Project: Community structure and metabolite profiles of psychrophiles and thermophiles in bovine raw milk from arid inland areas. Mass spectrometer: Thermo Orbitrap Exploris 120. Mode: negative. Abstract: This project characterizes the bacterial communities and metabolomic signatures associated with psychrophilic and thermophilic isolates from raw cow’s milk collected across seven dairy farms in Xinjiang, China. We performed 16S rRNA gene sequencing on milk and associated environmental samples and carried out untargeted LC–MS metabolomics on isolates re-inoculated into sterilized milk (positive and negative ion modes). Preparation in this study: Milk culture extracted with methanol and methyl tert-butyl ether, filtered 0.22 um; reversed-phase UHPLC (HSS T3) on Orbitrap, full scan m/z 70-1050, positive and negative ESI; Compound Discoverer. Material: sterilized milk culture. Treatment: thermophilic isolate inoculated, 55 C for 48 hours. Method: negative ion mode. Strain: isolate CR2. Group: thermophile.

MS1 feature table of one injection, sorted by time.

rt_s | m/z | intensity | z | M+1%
411 | 381.3380 | 1.7e5 | - | -
411 | 275.2023 | 2.6e5 | - | -
411 | 327.0587 | 2.5e5 | - | -
411 | 762.5368 | 2.2e5 | - | -
412 | 730.9721 | 2.8e5 | - | -
412 | 410.2974 | 2.7e5 | - | -
412 | 325.1852 | 2.6e5 | - | -
412 | 494.3613 | 2.4e5 | - | -
412 | 644.3693 | 2.1e5 | - | -
412 | 762.6037 | 3.0e5 | - | -
412 | 722.5082 | 2.8e5 | - | -
412 | 104.1581 | 2.4e5 | - | -
412 | 295.2650 | 1.9e5 | - | -
412 | 209.6250 | 1.8e5 | - | -
412 | 712.4874 | 1.8e5 | - | -
412 | 697.4831 | 3.0e5 | - | -
412 | 835.5344 | 2.8e5 | - | -
412 | 339.2004 | 2.3e5 | - | -
412 | 724.9889 | 2.0e5 | - | -
412 | 762.4041 | 1.9e5 | - | -
413 | 537.3289 | 2.9e5 | - | -
413 | 640.2035 | 2.3e5 | - | -
413 | 225.0618 | 2.4e5 | - | -
413 | 527.3178 | 1.8e5 | - | -
413 | 702.5116 | 2.0e5 | - | -
413 | 766.5404 | 1.9e5 | - | -
413 | 472.2415 | 1.4e5 | - | -
413 | 497.0754 | 1.2e5 | - | -
413 | 805.5814 | 2.3e5 | - | -
413 | 631.4785 | 2.1e5 | - | -
413 | 797.3894 | 1.9e5 | - | -
413 | 381.3384 | 1.4e5 | - | -
413 | 130.0876 | 1.3e5 | - | -
414 | 546.3321 | 1.6e5 | - | -
414 | 619.2766 | 1.4e5 | - | -
414 | 789.1712 | 1.2e5 | - | -
414 | 791.5110 | 2.9e5 | - | -
414 | 718.6133 | 2.3e5 | - | -
414 | 661.1472 | 2.2e5 | - | -
414 | 700.4926 | 1.9e5 | - | -
414 | 515.2185 | 1.8e5 | - | -
414 | 623.2589 | 1.5e5 | - | -
414 | 856.6094 | 1.4e5 | - | -
414 | 809.5201 | 2.6e5 | - | -
414 | 814.3965 | 2.4e5 | - | -
414 | 810.3658 | 2.4e5 | - | -
414 | 447.2193 | 1.9e5 | - | -
414 | 294.1801 | 1.6e5 | - | -
414 | 813.3823 | 1.4e5 | - | -
414 | 727.5908 | 1.2e5 | - | -
415 | 825.4851 | 2.7e5 | - | -
415 | 726.1570 | 1.8e5 | - | -
415 | 633.2868 | 2.6e5 | - | -
415 | 116.9338 | 2.2e5 | - | -
415 | 735.9828 | 2.1e5 | 2 | 81
415 | 559.3521 | 2.0e5 | - | -
415 | 738.5088 | 1.7e5 | - | -
415 | 982.2053 | 1.7e5 | - | -
415 | 530.3295 | 1.6e5 | - | -
415 | 646.1555 | 1.5e5 | - | -
415 | 513.3456 | 2.5e5 | - | -
415 | 681.4538 | 3.0e5 | - | -
415 | 940.7306 | 2.2e5 | - | -
415 | 339.1243 | 1.8e5 | - | -
416 | 779.5115 | 2.8e5 | - | -
416 | 377.2982 | 2.2e5 | - | -
416 | 729.4371 | 1.8e5 | - | -
416 | 279.2337 | 1.4e5 | - | -
416 | 859.5281 | 3.0e5 | 1 | 51
416 | 672.4925 | 2.8e5 | - | -
416 | 606.3228 | 2.4e5 | - | -
416 | 327.1127 | 1.9e5 | - | -
416 | 912.7048 | 1.9e5 | - | -
416 | 707.2829 | 1.7e5 | - | -
416 | 562.2260 | 1.6e5 | - | -
416 | 649.0909 | 1.4e5 | - | -
416 | 952.7402 | 1.4e5 | - | -
416 | 325.2756 | 1.3e5 | - | -
416 | 812.3808 | 2.9e5 | - | -
416 | 860.6434 | 2.7e5 | - | -
416 | 678.3744 | 2.4e5 | - | -
416 | 699.9819 | 1.8e5 | - | -
416 | 958.7444 | 1.7e5 | - | -
416 | 702.5121 | 1.7e5 | - | -
416 | 897.5613 | 1.6e5 | - | -
416 | 756.3571 | 1.6e5 | - | -
416 | 584.4075 | 1.3e5 | - | -
416 | 408.2363 | 1.2e5 | - | -
417 | 762.5384 | 2.6e5 | - | -
417 | 661.2779 | 2.3e5 | - | -
417 | 480.3102 | 2.3e5 | - | -
417 | 736.5231 | 2.2e5 | - | -
417 | 384.3571 | 2.1e5 | - | -
417 | 448.1383 | 2.0e5 | - | -
417 | 569.3658 | 1.9e5 | - | -
417 | 784.5964 | 1.8e5 | - | -
417 | 830.3943 | 1.7e5 | - | -
417 | 788.5483 | 1.6e5 | - | -
417 | 715.1304 | 1.5e5 | - | -
417 | 610.3627 | 1.4e5 | - | -
417 | 615.3696 | 1.4e5 | - | -
417 | 930.6115 | 1.3e5 | - | -
417 | 476.3475 | 1.9e5 | - | -
417 | 740.6429 | 1.7e5 | - | -
417 | 311.2600 | 1.7e5 | - | -
417 | 883.5381 | 1.6e5 | - | -
417 | 711.4794 | 1.6e5 | - | -
417 | 822.3713 | 1.5e5 | - | -
417 | 887.5624 | 1.5e5 | - | -
417 | 831.5030 | 1.6e5 | - | -
417 | 472.3885 | 1.1e5 | - | -
417 | 639.2826 | 2.1e5 | - | -
417 | 881.6532 | 1.7e5 | - | -
417 | 497.0755 | 1.5e5 | - | -
417 | 579.1445 | 1.5e5 | - | -
417 | 725.9974 | 1.4e5 | - | -
418 | 563.3810 | 2.4e5 | - | -
418 | 682.6369 | 1.9e5 | - | -
418 | 928.6910 | 1.8e5 | - | -
418 | 859.6288 | 1.8e5 | - | -
418 | 422.1984 | 1.6e5 | - | -
418 | 660.3644 | 2.3e5 | - | -
418 | 287.0451 | 2.1e5 | - | -
418 | 710.1684 | 1.5e5 | - | -
418 | 547.4051 | 2.2e5 | - | -
418 | 667.4114 | 2.2e5 | - | -
418 | 587.1265 | 1.8e5 | - | -
418 | 688.5303 | 1.7e5 | - | -
418 | 712.4893 | 1.4e5 | - | -
418 | 893.6225 | 1.2e5 | - | -
418 | 819.4137 | 1.1e5 | - | -
419 | 524.3342 | 1.5e5 | - | -
419 | 863.5624 | 1.1e5 | - | -
419 | 699.1692 | 2.5e5 | - | -
419 | 672.3627 | 2.4e5 | - | -
419 | 713.4451 | 1.8e5 | - | -
419 | 675.3950 | 1.7e5 | - | -
419 | 955.7243 | 1.6e5 | - | -
419 | 424.1857 | 1.5e5 | - | -
419 | 654.1645 | 2.5e5 | - | -
419 | 760.5230 | 2.3e5 | - | -
419 | 775.5472 | 2.2e5 | - | -
419 | 641.3488 | 1.8e5 | - | -
419 | 469.2126 | 2.9e5 | - | -
419 | 297.0479 | 2.9e5 | - | -
419 | 179.9893 | 2.8e5 | - | -
419 | 457.2507 | 2.5e5 | - | -
419 | 587.5089 | 2.4e5 | - | -
419 | 411.2195 | 2.4e5 | - | -
419 | 623.2585 | 2.1e5 | - | -
419 | 982.2067 | 2.1e5 | - | -
419 | 701.5136 | 2.0e5 | - | -
419 | 611.1164 | 2.0e5 | - | -
419 | 405.1716 | 1.9e5 | - | -
419 | 774.1808 | 1.9e5 | - | -
419 | 462.0994 | 1.8e5 | - | -
419 | 298.2478 | 1.4e5 | - | -
419 | 729.5458 | 1.4e5 | - | -
420 | 679.4926 | 3.0e5 | - | -
420 | 927.6875 | 2.9e5 | - | -
420 | 519.1772 | 2.7e5 | - | -
420 | 892.6212 | 2.2e5 | - | -
420 | 583.4786 | 2.0e5 | - | -
420 | 678.5004 | 1.9e5 | - | -
420 | 700.4960 | 1.9e5 | - | -
420 | 884.6043 | 1.7e5 | - | -
420 | 886.5546 | 1.7e5 | - | -
420 | 661.1473 | 1.5e5 | - | -
420 | 377.2421 | 2.8e5 | - | -
420 | 737.4541 | 2.7e5 | - | -
420 | 437.1084 | 2.3e5 | - | -
420 | 797.3892 | 2.1e5 | - | -
420 | 517.2621 | 1.8e5 | - | -
420 | 275.2023 | 1.8e5 | - | -
420 | 381.3380 | 1.7e5 | - | -
420 | 597.1331 | 1.3e5 | - | -
421 | 368.2811 | 2.2e5 | - | -
421 | 644.3691 | 3.0e5 | - | -
421 | 562.3089 | 2.1e5 | - | -
421 | 821.3695 | 2.1e5 | - | -
421 | 137.8922 | 2.0e5 | - | -
421 | 692.1385 | 1.8e5 | - | -
421 | 884.7409 | 1.8e5 | - | -
421 | 509.1708 | 1.7e5 | - | -
421 | 773.0979 | 1.5e5 | - | -
421 | 497.0759 | 1.5e5 | - | -
421 | 632.1723 | 1.5e5 | - | -
421 | 132.8682 | 1.4e5 | - | -
421 | 730.5419 | 1.4e5 | - | -
421 | 368.9772 | 1.3e5 | - | -
421 | 688.5319 | 1.3e5 | - | -
421 | 256.2371 | 1.0e5 | - | -
421 | 648.4914 | 3.0e5 | - | -
421 | 929.6071 | 2.3e5 | - | -
421 | 546.3320 | 1.5e5 | - | -
421 | 929.6924 | 1.2e5 | - | -
422 | 727.6306 | 2.3e5 | - | -
422 | 480.3108 | 1.6e5 | - | -
422 | 615.3699 | 1.4e5 | - | -
422 | 649.3163 | 1.4e5 | - | -
422 | 425.2162 | 1.3e5 | - | -
422 | 559.4043 | 1.2e5 | - | -
422 | 408.1914 | 1.8e5 | - | -
422 | 686.5065 | 1.6e5 | - | -
422 | 700.1698 | 1.2e5 | - | -
422 | 623.2583 | 1.9e5 | - | -
422 | 590.4219 | 1.9e5 | - | -
422 | 464.1277 | 1.1e5 | - | -
423 | 712.6115 | 1.5e5 | - | -
423 | 463.2922 | 1.2e5 | - | -
423 | 911.7008 | 2.9e5 | - | -
423 | 746.1863 | 2.0e5 | - | -
423 | 401.1316 | 2.0e5 | - | -
423 | 697.3868 | 2.0e5 | - | -
423 | 713.4462 | 1.8e5 | - | -
423 | 526.1552 | 1.5e5 | - | -
423 | 597.3967 | 1.5e5 | - | -
423 | 331.2682 | 2.4e5 | - | -
423 | 160.9358 | 1.6e5 | - | -
423 | 649.0908 | 1.4e5 | - | -
423 | 447.0837 | 1.1e5 | - | -
424 | 132.9005 | 2.7e5 | - | -
424 | 333.0506 | 1.8e5 | - | -
424 | 294.8317 | 1.7e5 | - | -
424 | 656.1927 | 2.6e5 | - | -
424 | 396.2188 | 2.4e5 | - | -
424 | 905.5418 | 2.3e5 | - | -
424 | 726.1565 | 2.2e5 | - | -
424 | 982.2054 | 2.0e5 | - | -
424 | 327.0584 | 1.9e5 | - | -
424 | 628.4231 | 1.7e5 | - | -
424 | 474.3762 | 1.7e5 | - | -
424 | 735.9830 | 1.6e5 | - | -
424 | 356.3256 | 1.5e5 | - | -
424 | 750.5394 | 1.4e5 | - | -
424 | 576.1877 | 1.4e5 | - | -
424 | 641.3477 | 1.4e5 | - | -
424 | 619.2768 | 3.0e5 | - | -
424 | 642.4429 | 2.7e5 | - | -
424 | 714.1317 | 2.3e5 | - | -
424 | 585.3306 | 2.2e5 | - | -
424 | 700.4163 | 2.0e5 | - | -
424 | 409.1850 | 1.9e5 | - | -
424 | 569.3666 | 1.9e5 | - | -
424 | 711.4758 | 1.7e5 | - | -
424 | 790.4873 | 1.6e5 | - | -
425 | 370.2460 | 2.8e5 | - | -
425 | 382.2271 | 1.7e5 | - | -
425 | 762.4046 | 2.6e5 | - | -
425 | 452.2451 | 2.5e5 | - | -
425 | 368.9771 | 2.0e5 | - | -
425 | 384.2175 | 1.9e5 | - | -
425 | 719.3574 | 1.5e5 | - | -
425 | 382.1957 | 1.6e5 | - | -
425 | 862.5547 | 2.0e5 | - | -
425 | 112.9860 | 1.8e5 | - | -
426 | 637.2871 | 3.0e5 | - | -
426 | 789.4848 | 2.5e5 | - | -
426 | 517.1268 | 2.4e5 | - | -
426 | 914.7189 | 2.3e5 | - | -
426 | 311.1695 | 2.0e5 | - | -
426 | 861.6501 | 1.8e5 | - | -
426 | 814.3943 | 1.8e5 | - | -
426 | 893.2993 | 1.7e5 | - | -
426 | 902.5240 | 3.0e5 | - | -
426 | 377.3053 | 3.0e5 | - | -
426 | 584.4091 | 2.7e5 | - | -
426 | 721.2461 | 2.7e5 | - | -
426 | 639.2807 | 2.4e5 | - | -
426 | 809.5243 | 2.3e5 | - | -
426 | 775.3639 | 2.2e5 | - | -
426 | 859.6839 | 2.1e5 | - | -
426 | 953.5296 | 1.8e5 | - | -
426 | 900.7323 | 1.8e5 | - | -
426 | 744.6376 | 1.8e5 | - | -
426 | 742.5441 | 1.5e5 | - | -
426 | 477.2657 | 1.4e5 | - | -
426 | 649.3146 | 1.4e5 | - | -
426 | 602.4749 | 1.2e5 | - | -
426 | 423.3276 | 3.0e5 | - | -
426 | 406.2033 | 2.7e5 | - | -
426 | 762.5997 | 2.4e5 | - | -
426 | 699.1694 | 1.8e5 | - | -
426 | 910.1229 | 1.8e5 | - | -
426 | 597.3963 | 1.7e5 | - | -
426 | 815.3216 | 1.6e5 | - | -
426 | 660.3642 | 1.6e5 | - | -
426 | 600.2232 | 1.6e5 | - | -
427 | 709.4591 | 1.8e5 | - | -
427 | 881.6527 | 1.7e5 | - | -
427 | 584.3013 | 2.9e5 | - | -
427 | 798.5569 | 2.6e5 | 1 | 76
427 | 686.5063 | 2.1e5 | - | -
427 | 957.7407 | 2.9e5 | - | -
427 | 924.6468 | 2.8e5 | - | -
427 | 696.4698 | 2.1e5 | - | -
427 | 355.0897 | 2.0e5 | - | -
427 | 928.6923 | 2.0e5 | - | -
427 | 408.1919 | 1.5e5 | - | -
427 | 773.0984 | 1.5e5 | - | -
427 | 469.2634 | 1.3e5 | - | -
427 | 409.2457 | 2.1e5 | - | -
427 | 597.1345 | 1.8e5 | - | -
427 | 740.6432 | 1.6e5 | - | -
427 | 633.4611 | 1.6e5 | - | -
428 | 524.3353 | 1.2e5 | - | -
428 | 621.4386 | 2.0e5 | - | -
428 | 615.3700 | 1.9e5 | - | -
428 | 409.4062 | 1.9e5 | - | -
428 | 860.6455 | 1.8e5 | - | -
428 | 294.8316 | 1.7e5 | - | -
428 | 225.0619 | 1.6e5 | - | -
428 | 311.2961 | 1.4e5 | - | -
428 | 353.3430 | 2.2e5 | - | -
428 | 621.1912 | 2.0e5 | - | -
428 | 883.6031 | 2.0e5 | - | -
428 | 356.3257 | 1.6e5 | - | -
428 | 797.3874 | 1.4e5 | - | -
429 | 701.5162 | 2.7e5 | - | -
429 | 134.8979 | 2.3e5 | - | -
429 | 777.4854 | 2.2e5 | - | -
429 | 101.8264 | 2.8e5 | - | -
429 | 700.4156 | 2.7e5 | - | -
429 | 929.7688 | 2.4e5 | - | -
429 | 117.9328 | 2.0e5 | - | -
429 | 423.2746 | 1.5e5 | - | -
430 | 137.8922 | 3.0e5 | - | -
430 | 204.1289 | 2.0e5 | - | -
430 | 160.9358 | 2.7e5 | - | -
430 | 483.2800 | 2.3e5 | - | -
430 | 771.5208 | 2.0e5 | - | -
431 | 687.4688 | 2.8e5 | - | -
431 | 775.5452 | 1.6e5 | - | -
431 | 487.2925 | 2.4e5 | - | -
431 | 918.1929 | 2.2e5 | - | -
431 | 311.1693 | 2.2e5 | - | -
431 | 483.3287 | 2.1e5 | - | -
431 | 533.1201 | 2.8e5 | - | -
431 | 474.3761 | 2.5e5 | - | -
431 | 441.1929 | 2.3e5 | - | -
432 | 803.5665 | 2.4e5 | - | -
432 | 858.6795 | 2.3e5 | - | -
432 | 405.2191 | 2.2e5 | - | -
432 | 696.4705 | 2.0e5 | - | -
432 | 457.2498 | 1.7e5 | - | -
432 | 225.0618 | 1.6e5 | - | -
432 | 860.6469 | 1.5e5 | - | -
432 | 649.3150 | 1.4e5 | - | -
432 | 735.4806 | 2.8e5 | - | -
432 | 930.7776 | 2.5e5 | - | -
432 | 493.0701 | 2.1e5 | - | -
432 | 688.3936 | 2.0e5 | - | -
432 | 795.5980 | 1.8e5 | - | -
432 | 507.1025 | 1.7e5 | - | -
432 | 161.0459 | 1.3e5 | - | -
432 | 734.4756 | 3.0e5 | - | -
432 | 410.2239 | 2.8e5 | - | -
432 | 445.2227 | 2.7e5 | - | -
432 | 979.7568 | 2.0e5 | - | -
432 | 740.6430 | 2.0e5 | - | -
432 | 377.2980 | 1.8e5 | - | -
432 | 375.2580 | 1.7e5 | - | -
432 | 716.6004 | 1.6e5 | - | -
432 | 631.3044 | 1.5e5 | - | -
432 | 301.2178 | 1.4e5 | - | -
432 | 642.5401 | 1.4e5 | - | -
432 | 515.2190 | 1.4e5 | - | -
433 | 940.7307 | 2.8e5 | - | -
433 | 395.3902 | 2.5e5 | - | -
433 | 846.1094 | 2.1e5 | - | -
433 | 327.2912 | 2.0e5 | - | -
433 | 675.3936 | 2.0e5 | - | -
433 | 697.4832 | 1.9e5 | - | -
433 | 699.1693 | 1.9e5 | - | -
433 | 494.3616 | 1.9e5 | - | -
433 | 562.2260 | 1.8e5 | - | -
433 | 661.1472 | 1.5e5 | - | -
433 | 722.4724 | 2.6e5 | - | -
433 | 572.3395 | 2.4e5 | - | -
433 | 807.6281 | 2.2e5 | - | -
433 | 787.5527 | 1.9e5 | - | -
433 | 762.5383 | 1.9e5 | - | -
433 | 662.1442 | 1.8e5 | - | -
433 | 679.3859 | 1.8e5 | - | -
433 | 982.2070 | 1.7e5 | - | -
433 | 343.8862 | 1.5e5 | - | -
433 | 780.3907 | 1.3e5 | - | -
433 | 804.5777 | 2.3e5 | - | -
433 | 399.2092 | 1.9e5 | - | -
433 | 958.7439 | 1.8e5 | - | -
433 | 691.4003 | 1.8e5 | 2 | 72
433 | 693.4734 | 1.7e5 | - | -
433 | 545.3290 | 1.5e5 | - | -
433 | 836.3333 | 2.0e5 | - | -
433 | 547.4414 | 1.5e5 | - | -
434 | 486.8822 | 2.5e5 | - | -
434 | 294.8318 | 2.3e5 | - | -
434 | 562.3088 | 2.2e5 | - | -
434 | 377.2422 | 2.1e5 | - | -
434 | 661.2776 | 1.9e5 | - | -
